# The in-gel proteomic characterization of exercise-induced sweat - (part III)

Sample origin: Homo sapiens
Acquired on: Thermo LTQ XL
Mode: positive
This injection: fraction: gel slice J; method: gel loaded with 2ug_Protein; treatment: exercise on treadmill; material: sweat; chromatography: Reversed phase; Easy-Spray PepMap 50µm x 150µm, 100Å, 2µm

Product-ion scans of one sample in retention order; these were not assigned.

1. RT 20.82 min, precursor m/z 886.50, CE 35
weak, up to 10%: [325.24 842.53 869.59 867.57 740.48 540.48 439.22 655.45 340.21 770.50 522.39 333.30 496.49]
medium, 10 to 30%: [672.43 514.51 636.40 868.61 653.50 618.38 635.34]
strong, 30 to 70%: [558.40]
very strong, over 70%: [513.41]

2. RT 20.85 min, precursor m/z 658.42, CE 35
weak, up to 10%: [303.22 349.34 417.37 304.27 490.42 639.69 620.45]
medium, 10 to 30%: [640.54 614.57 530.27]
strong, 30 to 70%: [416.34]
very strong, over 70%: [638.51 462.46]

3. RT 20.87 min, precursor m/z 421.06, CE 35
weak, up to 10%: [411.41 307.13 361.17]
medium, 10 to 30%: [403.43 402.46]
strong, 30 to 70%: [404.19]
very strong, over 70%: [210.04]

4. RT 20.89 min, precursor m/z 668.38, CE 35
weak, up to 10%: [437.20 522.59 495.53 540.44 632.46 494.65 383.25 381.22 553.49 622.90 606.44 408.08 521.84 524.35]
medium, 10 to 30%: [409.22 496.49 649.75 623.50 426.29 427.18]
very strong, over 70%: [624.50 650.55]

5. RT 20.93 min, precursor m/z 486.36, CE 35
weak, up to 10%: [469.14 340.18 197.12 468.26 467.41 243.27]
medium, 10 to 30%: [242.15 199.10 373.34 295.17 147.15]
strong, 30 to 70%: [227.07]
very strong, over 70%: [260.20]

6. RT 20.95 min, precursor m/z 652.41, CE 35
weak, up to 10%: [297.21 523.70 365.32 462.40 367.26 411.24]
medium, 10 to 30%: [410.28 480.42 524.51 624.51 511.43 506.48]
strong, 30 to 70%: [478.40]
very strong, over 70%: [634.47 608.45]

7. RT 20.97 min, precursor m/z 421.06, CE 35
weak, up to 10%: [402.25 411.31 307.12]
medium, 10 to 30%: [403.22]
strong, 30 to 70%: [404.17]
very strong, over 70%: [210.01]

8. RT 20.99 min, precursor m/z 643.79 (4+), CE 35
weak, up to 10%: [528.79 627.45 589.99 613.11 884.56 605.25 607.87 530.45 514.50 608.57 497.40 600.47 635.52 609.45 581.49]
medium, 10 to 30%: [574.53 599.55 634.08 634.81]
strong, 30 to 70%: [626.50 765.49]
very strong, over 70%: [625.45]

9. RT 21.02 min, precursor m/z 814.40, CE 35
weak, up to 10%: [795.70]
very strong, over 70%: [513.42]

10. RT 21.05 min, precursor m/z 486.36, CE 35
weak, up to 10%: [147.16 197.15 295.33 340.29 469.16 243.30]
medium, 10 to 30%: [242.18 199.13 468.15 373.40]
strong, 30 to 70%: [227.07]
very strong, over 70%: [260.20]

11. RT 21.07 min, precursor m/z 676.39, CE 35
medium, 10 to 30%: [494.32 657.54 399.35 484.50 628.41 240.13 417.15 373.22 485.41 467.25 381.14 640.50]
strong, 30 to 70%: [502.31 389.28 258.19 270.12 512.27 276.20 401.16 530.50 288.14]
very strong, over 70%: [658.48]

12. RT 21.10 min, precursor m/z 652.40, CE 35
weak, up to 10%: [633.88 523.43 297.21 462.42 365.31 367.26 411.39]
medium, 10 to 30%: [410.27 524.43 480.42 511.37 624.65 506.35]
strong, 30 to 70%: [478.40]
very strong, over 70%: [634.50 608.53]

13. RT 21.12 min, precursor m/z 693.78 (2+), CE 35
weak, up to 10%: [640.34 624.31 609.38 578.83 684.37 588.30 674.74 663.20 591.49 579.55 658.28 639.51 650.36 1033.50]
medium, 10 to 30%: [675.48 676.47 482.20 565.50 566.45]
strong, 30 to 70%: [657.38]
very strong, over 70%: [633.39 649.30]

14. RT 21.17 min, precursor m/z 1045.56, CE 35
weak, up to 10%: [997.73 1010.72 741.60 521.28 845.53 983.65 828.63 827.55 652.41 932.68 634.41 489.35 698.69 391.28 590.42 573.40]
medium, 10 to 30%: [758.51 1009.68]
strong, 30 to 70%: [1015.67 1001.70 1028.71]
very strong, over 70%: [1027.66]

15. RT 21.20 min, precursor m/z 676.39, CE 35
medium, 10 to 30%: [399.24 494.29 657.46 417.17 485.33 240.15 373.32 484.30 628.52 383.20 243.19 356.30]
strong, 30 to 70%: [502.33 389.27 258.17 269.98 276.19 512.26 530.45 401.24 288.04]
very strong, over 70%: [658.46]

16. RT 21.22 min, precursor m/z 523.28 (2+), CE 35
weak, up to 10%: [405.70 238.16 504.49 513.56 376.36 502.96 489.30 270.21 370.98 661.33 495.47]
medium, 10 to 30%: [423.39 758.57 379.86 590.36 845.73 514.48]
strong, 30 to 70%: [505.47]
very strong, over 70%: [414.44]

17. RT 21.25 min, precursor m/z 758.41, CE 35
weak, up to 10%: [723.49 480.43 728.45 567.48 566.33 696.47 497.42 680.54 724.46 584.44 694.46 359.20 549.33 697.48]
medium, 10 to 30%: [514.44 714.51 739.76 722.50 698.48]
strong, 30 to 70%: [740.57 741.49]
very strong, over 70%: [513.37]

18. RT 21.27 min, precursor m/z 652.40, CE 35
weak, up to 10%: [633.90 523.40 297.17 365.21 462.44 367.26 411.28]
medium, 10 to 30%: [410.27 524.39 480.39 624.50 506.35 511.41]
strong, 30 to 70%: [478.38]
very strong, over 70%: [634.51 608.42]

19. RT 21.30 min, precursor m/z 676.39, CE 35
medium, 10 to 30%: [401.14 288.18 399.31 494.29 640.49 240.15 628.55 372.32 383.12 484.33 373.24 485.35 417.35 657.58]
strong, 30 to 70%: [502.39 389.29 258.12 270.10 276.17 512.43 530.31]
very strong, over 70%: [658.49]

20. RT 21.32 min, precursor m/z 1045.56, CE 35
weak, up to 10%: [521.27 997.69 845.66 1010.64 741.53 983.62 634.52 698.53 827.61 932.52 652.22 992.63 828.52 810.56 408.16 497.21]
medium, 10 to 30%: [1001.67 758.48 1009.65]
strong, 30 to 70%: [1028.76 1015.75]
very strong, over 70%: [1027.65]

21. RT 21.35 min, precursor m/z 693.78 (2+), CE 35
weak, up to 10%: [588.33 663.37 565.44 684.29 609.35 579.01 624.62 566.37 710.17 658.38 634.45 591.42 561.72 1001.57 473.31]
medium, 10 to 30%: [657.40 675.31 640.50 482.14 676.37]
very strong, over 70%: [633.44 649.39]

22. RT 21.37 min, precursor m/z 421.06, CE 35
weak, up to 10%: [411.78 402.38]
medium, 10 to 30%: [403.28]
strong, 30 to 70%: [404.20]
very strong, over 70%: [210.04]

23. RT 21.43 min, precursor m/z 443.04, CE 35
weak, up to 10%: [231.99 155.97 424.17 234.02]
medium, 10 to 30%: [425.39 323.04 336.09]
strong, 30 to 70%: [426.16 200.00 265.12]
very strong, over 70%: [266.06]

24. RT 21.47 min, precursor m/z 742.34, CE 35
weak, up to 10%: [379.33 502.28 448.25 712.36]
medium, 10 to 30%: [723.55 710.47 413.27 520.24 578.21 698.50 560.23 707.48 278.19 277.26 408.19 694.53 447.23 711.12]
strong, 30 to 70%: [706.44]
very strong, over 70%: [649.60 466.30 724.52]

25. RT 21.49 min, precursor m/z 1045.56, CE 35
weak, up to 10%: [741.58 997.76 983.78 845.67 634.40 828.68 827.67 539.30 489.43 359.14 967.60 408.13 652.37]
medium, 10 to 30%: [1027.17 758.47 1009.61 1010.66 521.25]
strong, 30 to 70%: [1028.75 1015.80 1001.69]
very strong, over 70%: [1027.77]

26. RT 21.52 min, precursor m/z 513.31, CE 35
weak, up to 10%: [478.42 155.01 338.46 503.87 504.80 416.41 326.28 366.19 480.10 399.30 497.33 451.35]
medium, 10 to 30%: [479.32 356.24 494.15]
strong, 30 to 70%: [339.23 311.32 453.37 175.06 268.10]
very strong, over 70%: [496.40 495.42]

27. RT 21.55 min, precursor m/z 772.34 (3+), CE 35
weak, up to 10%: [870.43 906.25 1019.09 1019.72 871.10 791.47 673.98 805.38 647.36]
medium, 10 to 30%: [756.22 835.19]
very strong, over 70%: [679.90]

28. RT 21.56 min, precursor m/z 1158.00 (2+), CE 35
weak, up to 10%: [1098.63 805.43 906.23 1668.90 1581.82 756.18]
medium, 10 to 30%: [1511.79 1010.37]
strong, 30 to 70%: [1510.76]
very strong, over 70%: [1019.32]

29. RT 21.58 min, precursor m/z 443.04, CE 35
weak, up to 10%: [232.09 156.06 234.06 424.51 178.09]
medium, 10 to 30%: [323.04 425.36 336.08]
strong, 30 to 70%: [426.13 200.04 265.05]
very strong, over 70%: [266.07]

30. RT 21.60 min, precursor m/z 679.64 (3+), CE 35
weak, up to 10%: [660.95 509.30 897.29 550.07 298.13 1098.65 668.01 970.95 527.23 227.09 861.59 747.61]
medium, 10 to 30%: [791.69 870.73 661.56 438.18]
strong, 30 to 70%: [906.24 835.20]
very strong, over 70%: [756.14]

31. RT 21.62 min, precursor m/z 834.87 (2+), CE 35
weak, up to 10%: [816.80 817.49 1099.59]
medium, 10 to 30%: [1098.54 747.22]
very strong, over 70%: [756.15]

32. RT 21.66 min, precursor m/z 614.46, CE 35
weak, up to 10%: [197.15 327.40 224.24 451.42 242.17 338.29 260.24 320.28 227.06 597.61]
medium, 10 to 30%: [373.32 450.38 337.32 440.40]
strong, 30 to 70%: [486.39 355.38]
very strong, over 70%: [468.41 596.54]

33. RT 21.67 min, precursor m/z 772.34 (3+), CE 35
weak, up to 10%: [870.44 906.23 791.70 1019.04 871.16 674.01 1019.73 805.46 647.28]
medium, 10 to 30%: [835.24]
strong, 30 to 70%: [756.18]
very strong, over 70%: [679.92]

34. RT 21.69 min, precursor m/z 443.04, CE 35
weak, up to 10%: [232.07 156.05 178.11 424.25 234.06 384.11]
medium, 10 to 30%: [265.03 425.39 323.08 336.08]
strong, 30 to 70%: [426.17 200.01]
very strong, over 70%: [266.03]

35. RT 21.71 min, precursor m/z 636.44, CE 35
weak, up to 10%: [618.50 462.45]
medium, 10 to 30%: [395.33]
very strong, over 70%: [508.45]

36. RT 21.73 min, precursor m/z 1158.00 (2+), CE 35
weak, up to 10%: [1010.70 1098.68 1010.08 805.42 906.21 1581.84 1668.87 756.11 1099.78 787.48]
medium, 10 to 30%: [1511.95]
strong, 30 to 70%: [1510.81]
very strong, over 70%: [1019.30]

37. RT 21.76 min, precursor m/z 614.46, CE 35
weak, up to 10%: [242.29 338.30 224.22 327.33 260.27 451.48 227.08 320.29 597.60]
medium, 10 to 30%: [450.42 337.33 373.33 440.38 197.23]
strong, 30 to 70%: [486.42 355.33]
very strong, over 70%: [468.43 596.52]

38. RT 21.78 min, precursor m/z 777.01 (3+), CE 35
weak, up to 10%: [798.70 842.63 678.71 913.01 805.56 647.34 913.64]
medium, 10 to 30%: [1026.40 877.79 841.99]
strong, 30 to 70%: [763.18]
very strong, over 70%: [684.62]

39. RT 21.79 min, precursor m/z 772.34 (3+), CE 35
weak, up to 10%: [835.63 791.72 906.01 673.92 805.36 647.42 906.65]
medium, 10 to 30%: [756.14 870.76 834.98 1019.37]
very strong, over 70%: [679.96]

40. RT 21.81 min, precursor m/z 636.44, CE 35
weak, up to 10%: [618.47 462.53]
medium, 10 to 30%: [395.38]
very strong, over 70%: [508.44]

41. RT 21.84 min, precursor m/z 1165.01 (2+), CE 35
weak, up to 10%: [1112.68 805.47 1147.72 1682.90 842.12 1595.84 1146.85 763.10 913.00]
medium, 10 to 30%: [1525.81 1017.39]
strong, 30 to 70%: [1524.80]
very strong, over 70%: [1026.36]

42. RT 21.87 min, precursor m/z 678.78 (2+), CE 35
weak, up to 10%: [1004.55 597.39 244.21 265.14]
medium, 10 to 30%: [588.40 473.30 670.02 591.24 999.44 358.28 318.14 884.44 1113.46 511.37 609.30 661.48 660.79]
strong, 30 to 70%: [1021.53 546.79]
very strong, over 70%: [748.39 1092.56 861.46]

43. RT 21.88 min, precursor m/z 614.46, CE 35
weak, up to 10%: [197.12 327.28 224.14 260.22 242.28 227.17 451.30 338.36 597.53 320.30]
medium, 10 to 30%: [355.32 450.37 373.37 337.33 440.41]
strong, 30 to 70%: [486.37]
very strong, over 70%: [468.38 596.49]

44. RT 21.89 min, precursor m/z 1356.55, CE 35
weak, up to 10%: [588.30 884.44 1320.56 731.41 963.28]
medium, 10 to 30%: [1265.69 1113.45 1092.62 1096.48 473.37 999.42 748.43 1095.44 981.37 1021.64 1078.45 1321.61 1004.60 861.55 1312.62]
strong, 30 to 70%: [1339.70]
very strong, over 70%: [1338.63]

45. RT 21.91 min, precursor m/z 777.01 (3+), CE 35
weak, up to 10%: [913.15 1026.06 678.58 798.50 647.27 805.47 734.33 759.63]
medium, 10 to 30%: [842.12 877.58]
strong, 30 to 70%: [763.10]
very strong, over 70%: [684.51]

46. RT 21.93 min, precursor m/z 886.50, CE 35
weak, up to 10%: [740.49 655.46 439.14 869.70 722.46 523.42 340.21 705.48 408.28]
medium, 10 to 30%: [653.41 868.60 635.36 325.25 618.44 514.46 540.46 867.66 842.57]
strong, 30 to 70%: [513.44 672.45 636.37]
very strong, over 70%: [558.46]

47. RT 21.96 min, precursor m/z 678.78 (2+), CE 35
weak, up to 10%: [597.37 661.49]
medium, 10 to 30%: [588.35 669.88 473.29 591.26 318.20 358.27 511.32 884.37 999.38 660.81 244.16 1113.62 1093.61 609.31 265.15]
strong, 30 to 70%: [1021.52 546.96]
very strong, over 70%: [748.41 1092.54 861.50]

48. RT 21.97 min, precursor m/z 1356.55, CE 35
weak, up to 10%: [731.45 884.34 1312.92 963.37 1320.70]
medium, 10 to 30%: [1265.67 1113.47 1092.58 748.45 1096.48 1095.49 999.48 473.33 1078.44 1321.65 981.46 861.52 1004.58 588.25 1021.61]
strong, 30 to 70%: [1339.70]
very strong, over 70%: [1338.71]

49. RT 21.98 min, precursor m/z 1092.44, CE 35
medium, 10 to 30%: [814.41 717.37 618.25 620.24 588.38 735.41 341.27 731.48 456.40 844.50]
strong, 30 to 70%: [849.35 861.58 748.40 358.30 1057.64 831.51 505.29]
very strong, over 70%: [1075.67 1074.60 1001.57 473.35 832.43]

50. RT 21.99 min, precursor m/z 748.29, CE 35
weak, up to 10%: [276.04 602.27 226.23 657.42 729.79 373.26 669.46]
medium, 10 to 30%: [244.25 341.15 713.48 456.33 391.19 487.25 477.13 488.31 460.25 585.25]
strong, 30 to 70%: [730.57 505.20 358.20]
very strong, over 70%: [473.33 731.46]

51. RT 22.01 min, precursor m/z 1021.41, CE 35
weak, up to 10%: [473.37 778.34 358.27 930.54 986.61 748.36 760.55]
strong, 30 to 70%: [1003.98]
very strong, over 70%: [1004.62]

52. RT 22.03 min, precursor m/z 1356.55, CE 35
weak, up to 10%: [731.40 588.43 884.44 751.42]
medium, 10 to 30%: [1092.50 1265.83 1113.48 999.42 748.43 1095.54 473.29 981.46 1096.58 1021.52 1004.44 1321.72 1312.78 1078.47 1320.72 861.51]
strong, 30 to 70%: [1339.78]
very strong, over 70%: [1338.71]

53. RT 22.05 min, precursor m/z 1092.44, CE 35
medium, 10 to 30%: [717.31 505.26 588.38 814.44 735.39 618.26 831.40 731.50 341.18 760.49 844.52 741.38]
strong, 30 to 70%: [473.36 861.58 849.34 1057.49 358.26 748.31]
very strong, over 70%: [1075.59 1074.62 832.41 1001.55]

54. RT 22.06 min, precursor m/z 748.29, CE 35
weak, up to 10%: [585.32 276.13 602.29 226.07 657.37 470.15 373.09 712.55]
medium, 10 to 30%: [358.31 244.30 487.27 341.33 391.13 456.36 713.41 477.18 488.27 460.20]
strong, 30 to 70%: [505.19 730.35]
very strong, over 70%: [731.38 473.35]

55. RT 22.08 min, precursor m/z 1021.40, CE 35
weak, up to 10%: [473.46 930.52 778.42 358.32 986.48 748.44 505.22 761.50 760.55]
strong, 30 to 70%: [1003.98]
very strong, over 70%: [1004.61]

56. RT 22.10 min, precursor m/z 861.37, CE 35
medium, 10 to 30%: [571.33 600.46 505.25 529.30 341.42 456.26 583.18 458.22 504.28 573.29 748.53 590.22 553.38]
strong, 30 to 70%: [601.27 358.27 588.39 770.42 826.48]
very strong, over 70%: [473.33 618.24 843.50 844.50]

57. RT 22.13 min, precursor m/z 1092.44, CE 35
medium, 10 to 30%: [735.31 831.60 814.37 717.33 618.29 588.50 620.34 341.15 504.36 731.41 549.18]
strong, 30 to 70%: [473.35 849.30 861.50 748.36 1057.57 358.26 505.28]
very strong, over 70%: [1075.63 1074.62 1001.56 832.46]

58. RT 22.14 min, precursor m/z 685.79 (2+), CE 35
weak, up to 10%: [244.15 668.46]
medium, 10 to 30%: [588.38 676.93 518.31 473.36 1127.53 1013.58 500.22 358.25 667.79 318.17 623.24 605.38 898.36 510.19 247.14]
strong, 30 to 70%: [1035.55 553.90]
very strong, over 70%: [748.43 861.48 1106.60]

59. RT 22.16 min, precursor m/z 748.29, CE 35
weak, up to 10%: [585.27 276.14 460.20 657.38 602.31 226.19 714.32 470.13 459.40]
medium, 10 to 30%: [358.24 244.21 341.31 456.34 487.21 713.38 391.20 477.21 488.18]
strong, 30 to 70%: [730.34 505.21]
very strong, over 70%: [731.38 473.31]

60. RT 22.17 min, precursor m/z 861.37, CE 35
medium, 10 to 30%: [341.33 529.28 600.21 571.31 505.28 456.34 458.33 583.40 842.63 748.43 504.33 825.92 553.31]
strong, 30 to 70%: [843.53 844.50 588.37 358.30 770.52 826.54]
very strong, over 70%: [473.34 618.25 601.25]

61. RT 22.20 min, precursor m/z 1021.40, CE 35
weak, up to 10%: [473.33 778.26 930.46 358.26 986.56 748.37]
medium, 10 to 30%: [1003.63]
very strong, over 70%: [1004.55]

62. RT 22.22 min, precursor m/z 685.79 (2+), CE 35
medium, 10 to 30%: [473.32 518.40 677.02 358.29 1127.49 898.46 318.19 1013.37 247.08 244.25 668.50 667.71 604.41 265.14]
strong, 30 to 70%: [762.44 861.50 553.86 875.52 588.37]
very strong, over 70%: [1106.57 1035.57 748.44]

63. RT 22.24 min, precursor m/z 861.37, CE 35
medium, 10 to 30%: [505.28 842.87 456.34 600.20 458.26 529.46 571.33 748.44 583.34 590.34 391.29 555.25]
strong, 30 to 70%: [843.65 844.57 588.40 358.29 770.48 826.53 341.24]
very strong, over 70%: [473.27 618.30 601.30]
